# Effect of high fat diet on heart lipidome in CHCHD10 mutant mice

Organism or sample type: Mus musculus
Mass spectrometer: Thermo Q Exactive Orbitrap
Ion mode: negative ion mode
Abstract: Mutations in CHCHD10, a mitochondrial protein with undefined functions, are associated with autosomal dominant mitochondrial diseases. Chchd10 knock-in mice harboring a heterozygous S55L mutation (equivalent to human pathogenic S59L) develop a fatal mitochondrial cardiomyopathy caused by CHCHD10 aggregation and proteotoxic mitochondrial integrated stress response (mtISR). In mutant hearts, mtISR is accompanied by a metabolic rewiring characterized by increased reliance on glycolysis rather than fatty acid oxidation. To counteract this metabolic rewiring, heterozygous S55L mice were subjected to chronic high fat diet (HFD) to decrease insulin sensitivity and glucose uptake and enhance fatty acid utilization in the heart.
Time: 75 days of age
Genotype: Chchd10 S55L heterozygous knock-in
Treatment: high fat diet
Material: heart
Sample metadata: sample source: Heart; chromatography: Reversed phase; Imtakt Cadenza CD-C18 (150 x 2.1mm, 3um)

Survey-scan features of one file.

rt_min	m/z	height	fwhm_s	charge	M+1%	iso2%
22.75	1548.9971	3.3e5	22	1	87	60
22.75	1461.9808	2.7e5	9	1	99	55
22.75	684.6069	2.5e5	7	1	40	24
22.75	1040.8012	1.6e5	10	-	-	-
22.75	648.6278	1.3e5	8	1	64	-
22.75	1493.9379	6.1e4	7	-	-	-
22.75	1467.9737	4.7e4	6	-	-	-
22.75	368.7488	4.7e4	12	-	-	-
22.75	791.5417	4.7e4	6	-	-	-
22.75	776.4327	4.2e4	6	-	-	-
22.77	678.6408	1.6e5	8	1	42	-
22.77	652.6252	1.6e5	8	1	53	-
22.77	1566.9676	9.8e4	221	-	-	-
22.77	1371.9299	6.7e4	5	-	-	-
22.77	721.6549	4.7e4	8	-	-	-
22.79	1013.7792	1.9e5	7	1	63	24
22.79	845.8328	6.7e4	6	-	-	-
22.79	1513.0005	5.1e4	7	-	-	-
22.79	367.2638	4.9e4	23	-	-	-
22.79	1065.9924	4.3e4	8	-	-	-
22.81	689.0051	1.5e5	39	-	-	-
22.81	294.1791	1.4e5	66	-	-	-
22.81	1039.7944	1.3e5	10	-	-	-
22.81	299.2587	7.3e4	12	-	-	-
22.81	1166.9904	6.0e4	12	-	-	-
22.81	338.1968	5.0e4	12	-	-	-
22.81	822.5675	4.9e4	13	-	-	-
22.81	773.7752	4.4e4	10	-	-	-
22.83	1449.7354	2.3e5	13	-	-	-
22.83	1450.2748	1.2e5	8	-	-	-
22.83	297.2431	6.1e4	19	-	-	-
22.83	505.3323	5.4e4	34	-	-	-
22.85	1451.1318	3.7e5	12	1	59	-
22.85	1450.8338	3.6e5	8	3	139	-
22.85	1455.9731	3.5e5	9	1	76	-
22.85	737.4944	2.7e5	9	2	101	-
22.85	362.4980	2.7e5	10	-	-	-
22.85	362.7491	2.6e5	9	-	-	-
22.85	1451.8339	2.1e5	8	3	138	-
22.85	473.2824	1.9e5	38	1	37	-
22.85	1449.6833	1.2e5	8	-	-	-
22.85	1452.2297	1.0e5	9	-	-	-
22.85	1488.9279	9.7e4	12	1	62	-
22.85	362.6229	6.9e4	9	-	-	-
22.85	1476.2443	6.6e4	8	-	-	-
22.87	293.1762	4.5e5	216	-	-	-
22.87	833.4732	2.2e5	22	1	43	-
22.87	1434.9648	9.2e4	6	-	-	-
22.87	917.8917	8.6e4	7	1	44	-
22.87	1448.5135	8.5e4	7	-	-	-
22.87	1549.9034	7.1e4	13	-	-	-
22.87	698.6125	6.3e4	13	-	-	-
22.89	801.8074	2.2e5	9	1	65	26
22.89	1481.9789	1.8e5	10	1	112	-
22.89	407.2815	9.5e4	38	-	-	-
22.89	1533.9342	5.7e4	16	1	113	105
22.89	369.2527	5.6e4	10	-	-	-
22.89	582.5299	5.3e4	9	-	-	-
22.89	227.0029	4.4e4	12	-	-	-
22.89	271.2280	4.4e4	72	-	-	-
22.89	750.4999	4.1e4	15	-	-	-
22.91	697.6547	2.9e5	7	1	28	-
22.91	1476.1484	1.2e5	11	-	-	-
22.91	740.6776	1.0e5	9	1	53	-
22.91	380.2717	9.4e4	54	-	-	-
22.91	369.0013	7.5e4	10	-	-	-
22.91	1412.9688	6.4e4	9	-	-	-
22.91	821.5653	6.0e4	19	-	-	-
22.91	277.1441	4.2e4	8	-	-	-
22.91	901.8950	4.1e4	9	-	-	-
22.93	1437.9788	4.0e5	12	1	73	-
22.93	708.6515	3.2e5	11	1	51	-
22.93	695.9952	1.7e5	122	-	-	-
22.93	1431.9729	1.6e5	11	1	99	-
22.93	453.2874	1.3e5	49	-	-	-
22.93	713.6402	6.6e4	5	-	-	-
22.93	455.0135	3.9e4	25	-	-	-
22.95	1552.0161	9.7e4	21	1	88	68
22.95	309.1712	6.6e4	214	-	-	-
22.97	859.4888	6.9e4	9	-	-	-
22.97	913.8971	4.0e4	6	-	-	-
22.98	1266.9862	1.2e5	119	-	-	-
22.98	1491.0204	7.3e4	13	-	-	-
23.00	1407.9715	3.9e5	12	1	96	-
23.00	1373.9502	1.2e5	7	1	85	-
23.00	696.9919	7.6e4	67	-	-	-
23.02	1457.9839	3.6e5	19	1	94	-
23.02	1433.9874	2.6e5	15	1	89	-
23.02	1198.8775	1.7e5	8	1	79	41
23.02	1451.8438	1.7e5	8	1	82	-
23.02	363.0023	9.4e4	12	2	29	-
23.02	1224.8937	8.5e4	9	1	95	42
23.02	1452.7540	6.6e4	12	2	112	-
23.02	873.8647	5.1e4	13	1	76	-
23.04	725.9960	1.6e5	11	2	61	-
23.04	363.2534	7.8e4	12	-	-	-
23.04	739.0038	7.7e4	11	2	49	-
23.04	1536.9665	5.6e4	37	-	-	-
23.04	1550.9104	4.5e4	19	1	114	-
23.04	1121.7223	4.4e4	7	-	-	-
23.06	1478.8181	7.9e4	8	-	-	-
23.08	1478.2013	1.0e5	18	1	81	-
23.08	1479.1696	4.9e4	9	-	-	-
23.10	1483.9994	4.9e5	9	1	85	-
23.10	1529.0249	3.3e5	20	1	60	39
23.10	794.6224	2.8e5	15	1	63	22
23.12	694.9953	4.7e5	315	-	-	-
23.12	379.2691	3.6e5	315	-	-	-
23.12	1439.9980	2.4e5	12	1	100	-
23.12	722.6671	1.7e5	7	1	59	-
23.12	1413.9834	1.1e5	9	1	70	-
23.12	1242.9067	8.2e4	9	1	88	42
23.12	1510.0148	6.0e4	14	1	100	-
23.12	710.6676	5.6e4	9	1	55	-
23.12	754.6929	4.7e4	13	1	60	-
23.12	1555.0423	4.3e4	6	-	-	-
23.14	1459.9993	3.8e5	16	1	85	53
23.14	680.6564	6.5e4	8	1	42	-
23.14	1537.9704	4.7e4	37	-	-	-
23.14	959.9382	4.2e4	11	-	-	-
23.16	1409.9836	2.1e5	20	1	88	50
23.16	1100.8271	1.8e5	11	1	65	32
23.16	843.8544	1.4e5	11	1	55	24
23.16	1492.0320	1.1e5	8	1	91	43
23.16	1375.9635	1.0e5	12	1	73	-
23.20	1167.9534	1.7e5	12	1	77	-
23.20	1453.8177	6.1e4	11	-	-	-
23.20	957.9582	3.9e4	4	-	-	-
23.22	1436.0028	4.8e5	12	1	88	-
23.22	920.7711	4.9e4	6	1	51	-
23.24	1507.0445	5.1e5	13	1	46	-
23.24	1486.0122	3.5e5	21	1	76	-
23.24	768.7094	8.9e4	12	1	52	-
23.24	915.9128	6.5e4	8	1	63	-
23.26	1076.8273	1.2e5	11	1	74	-
23.26	724.6827	7.1e4	10	1	54	-
23.28	1226.9104	1.6e5	10	1	80	40
23.28	1512.0304	8.3e4	12	1	60	-
23.28	1538.9865	4.5e4	23	1	86	-
23.30	1463.0201	1.5e5	20	-	-	-
23.30	1532.0493	5.3e4	32	1	72	-
23.32	634.8821	1.8e5	45	-	-	-
23.32	1442.0130	1.6e5	14	1	82	40
23.32	1052.8278	1.2e5	12	1	68	-
23.32	600.8970	4.8e4	44	-	-	-
23.34	1488.0276	1.8e5	17	1	67	34
23.34	1469.0318	1.2e5	11	1	49	-
23.34	1415.9972	7.7e4	12	1	80	-
23.34	1413.0058	4.8e4	17	-	-	-
23.34	846.7569	4.8e4	13	1	75	-
23.34	1495.0490	4.5e4	13	1	65	-
23.34	1514.0503	4.1e4	16	-	-	-
23.36	1438.0157	2.7e5	18	1	67	-
23.36	881.4781	9.3e4	6	1	43	-
23.36	632.8868	8.2e4	50	-	-	-
23.36	1078.8380	4.3e4	14	-	-	-
23.38	1169.9699	2.3e5	13	1	75	-
23.38	636.8797	6.0e4	45	-	-	-
23.38	1143.9542	4.2e4	13	1	75	-
23.40	601.8962	4.3e4	50	-	-	-
23.42	1509.0617	1.3e5	18	1	46	-
23.42	885.9021	9.5e4	10	1	62	-
23.42	633.8859	7.9e4	50	-	-	-
23.42	1441.0351	5.9e4	13	-	-	-
23.42	1377.9800	5.4e4	10	1	73	-
23.42	782.7251	4.5e4	12	1	51	-
23.46	602.8922	8.9e4	50	1	49	34
23.46	1128.8591	4.9e4	11	1	86	44
23.48	1418.0133	8.4e4	12	1	77	34
23.50	1171.9835	1.4e5	20	1	86	-
23.50	1535.9559	4.4e4	30	-	-	-
23.50	296.0627	3.9e4	38	-	-	-
23.52	1104.8590	4.3e4	11	1	90	-
23.52	1445.0313	4.2e4	16	1	51	-
23.54	1054.8431	6.1e4	11	1	65	-
23.54	796.7415	5.8e4	11	1	59	-
23.56	862.6861	1.5e5	12	1	62	21
23.56	1145.9704	5.2e4	11	1	77	-
23.56	752.7147	5.0e4	11	1	62	-
23.58	1433.0288	2.3e5	23	1	39	11
23.58	497.1679	4.8e4	51	-	-	-
23.58	1080.8591	4.4e4	13	1	65	-
23.62	265.1481	1.3e5	84	-	-	-
23.62	848.7731	6.9e4	13	1	59	-
23.64	1459.0478	4.4e5	12	1	45	-
23.64	297.1532	3.1e5	81	-	-	-
23.64	231.9319	2.7e5	124	-	-	-
23.64	1485.0673	1.2e5	14	1	40	-
23.64	874.7891	9.1e4	10	1	59	-
23.64	927.9498	7.2e4	11	1	64	25
23.64	909.5099	5.2e4	6	1	52	-
23.64	248.9221	4.6e4	54	-	-	-
23.66	724.9887	4.2e4	7	1	56	-
23.70	298.1567	4.9e4	71	-	-	-
23.70	327.1806	4.5e4	69	-	-	-
23.76	878.5939	6.4e4	19	1	68	-
23.76	768.5486	4.7e4	10	-	-	-
23.80	396.1466	8.1e4	22	-	-	-
23.80	424.1784	5.4e4	14	-	-	-
23.82	1461.0673	9.5e4	11	1	45	-
